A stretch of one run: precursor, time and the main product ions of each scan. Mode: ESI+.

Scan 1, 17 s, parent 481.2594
strong (>30%): 481.260
medium (5-30%): 179.072 376.095
weak (<5%): 120.984 167.107 178.112 186.893 196.973 241.095 244.939 278.893 281.105 281.959 292.894 315.948 354.820 360.896 365.779 376.013 391.874 392.859 397.143 417.794 428.830 435.118 438.222 479.203 479.241

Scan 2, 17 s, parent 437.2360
strong (>30%): 437.236
medium (5-30%): 133.088 135.004 135.150 226.950 260.959 313.976 356.862 362.857
weak (<5%): 256.003 320.792 357.832 389.868 418.852 423.871 435.219

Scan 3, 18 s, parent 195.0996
strong (>30%): 195.098
medium (5-30%): 82.943 107.072 135.046 136.053 151.045 166.945 170.963 179.111
weak (<5%): 99.045 121.101

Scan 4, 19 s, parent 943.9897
strong (>30%): 943.994
medium (5-30%): 448.982 471.734 527.846 546.782 547.796 625.769 628.874 670.776 679.614 685.320 711.716 714.832 720.051 732.289 734.709 768.435 769.368 778.241 782.694 786.610 823.706 828.928 829.272 831.701 908.566

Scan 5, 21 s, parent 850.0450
strong (>30%): 808.003
medium (5-30%): 132.985 178.998 245.938 246.917 254.966 299.922 319.916 329.989 429.950 451.954 515.977 541.979 617.253 668.037 673.940 678.024 680.349 693.652 693.969 695.754 717.482 723.314 731.655 735.483 809.003 809.772 850.048

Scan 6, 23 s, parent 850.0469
strong (>30%): 808.006
medium (5-30%): 212.914 227.927 228.904 245.934 250.913 297.917 299.934 338.915 340.926 355.957 401.798 441.868 543.947 545.741 553.276 563.952 572.764 583.981 626.732 675.981 710.720 712.198 713.755 737.725 764.087 809.001 850.048

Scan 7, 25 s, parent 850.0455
strong (>30%): 807.998
medium (5-30%): 129.050 244.924 247.949 254.967 315.940 320.902 359.934 411.932 456.967 480.811 492.902 505.766 625.666 676.968 680.230 691.297 693.976 696.304 698.917 712.857 717.769 732.874 736.781 807.935 808.094 809.001 850.041

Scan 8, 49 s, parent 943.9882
strong (>30%): 944.000
medium (5-30%): 336.883 337.857 456.760 533.801 683.858 702.674 756.623 783.968 824.782 836.285 839.596 864.446 921.998
weak (<5%): 460.887 550.664 882.670

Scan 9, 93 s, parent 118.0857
strong (>30%): 118.088
medium (5-30%): 74.953 99.005 104.032 112.033

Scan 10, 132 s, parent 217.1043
strong (>30%): 217.103
medium (5-30%): 108.958 185.031 195.019 199.032

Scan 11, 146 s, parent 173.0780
strong (>30%): 173.079
medium (5-30%): 98.935 102.947 129.029 129.949 132.003 141.950 148.018 148.979 150.011 153.953 162.049 167.955
weak (<5%): 162.008

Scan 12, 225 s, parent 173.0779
strong (>30%): 173.077
medium (5-30%): 74.978 84.960 115.019 150.013 165.010

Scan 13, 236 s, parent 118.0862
strong (>30%): 118.087
medium (5-30%): 100.038 103.017

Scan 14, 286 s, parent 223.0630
strong (>30%): 223.066
medium (5-30%): 102.970 125.068 163.035 176.986 177.950 178.939 186.006 188.963 198.989 209.029

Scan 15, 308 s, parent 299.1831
strong (>30%): 299.186
medium (5-30%): 189.015 210.021 212.990 236.970 264.959 281.902
weak (<5%): 255.014 284.132

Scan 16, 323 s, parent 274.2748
strong (>30%): 274.276
medium (5-30%): 171.024 184.979 206.028 237.071 256.252
weak (<5%): 206.903 227.960 229.988 232.922 235.936

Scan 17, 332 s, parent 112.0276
strong (>30%): 84.016 112.027
medium (5-30%): 90.948 93.020 98.007 99.023 100.022 110.015

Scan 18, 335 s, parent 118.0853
strong (>30%): 118.085
medium (5-30%): 95.512 96.995

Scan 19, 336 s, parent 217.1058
strong (>30%): 217.106
medium (5-30%): 131.001 149.010 169.013 177.004 187.007 195.014

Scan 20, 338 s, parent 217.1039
strong (>30%): 217.104
medium (5-30%): 133.925 149.010 167.000 170.001 180.057 181.021 194.949 195.006 206.069 211.988
weak (<5%): 174.950 197.211 202.975

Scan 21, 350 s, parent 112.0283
strong (>30%): 93.021 99.019 112.027
medium (5-30%): 79.020 80.007 90.943 107.011 109.014

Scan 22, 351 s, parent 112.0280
strong (>30%): 93.020 99.020 112.029
medium (5-30%): 84.015 88.023 90.014 98.017 103.024 106.019 107.020

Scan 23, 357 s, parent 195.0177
strong (>30%): 167.071
medium (5-30%): 95.049 128.987 133.088 135.046 136.930 149.012 149.064 156.031 179.095 190.097

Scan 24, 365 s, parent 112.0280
strong (>30%): 112.027
medium (5-30%): 75.009 90.016 93.021 99.020 106.017 107.022
weak (<5%): 84.013 90.948

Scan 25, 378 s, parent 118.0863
strong (>30%): 118.085
medium (5-30%): 107.017

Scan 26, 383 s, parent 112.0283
strong (>30%): 93.018 97.009 112.028
medium (5-30%): 83.061 84.017 88.002 99.018 102.012 106.129 107.010

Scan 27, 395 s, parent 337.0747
strong (>30%): 337.072
medium (5-30%): 130.889 227.125 258.858 310.933

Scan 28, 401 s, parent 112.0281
strong (>30%): 93.021 99.014 112.029
medium (5-30%): 97.008 110.021

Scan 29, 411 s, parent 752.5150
strong (>30%): 87.046 89.059 752.522
medium (5-30%): 90.065 91.036 133.083 134.082 165.086 194.999 277.215 321.235 322.251 333.169 359.200 403.850 415.029 500.298 548.838 565.314 574.809 613.802 629.452 633.935 639.409 653.888 663.982 735.511 736.480

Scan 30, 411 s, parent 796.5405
strong (>30%): 796.537
medium (5-30%): 87.047 89.057 91.055 133.085 177.109 221.133 233.183 259.205 303.142 339.937 360.037 370.032 386.220 459.297 465.248 470.833 497.342 507.237 529.292 541.400 551.018 621.835 669.975 723.081 779.508 779.541 780.514

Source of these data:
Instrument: maXis 4G
Run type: blank
Study: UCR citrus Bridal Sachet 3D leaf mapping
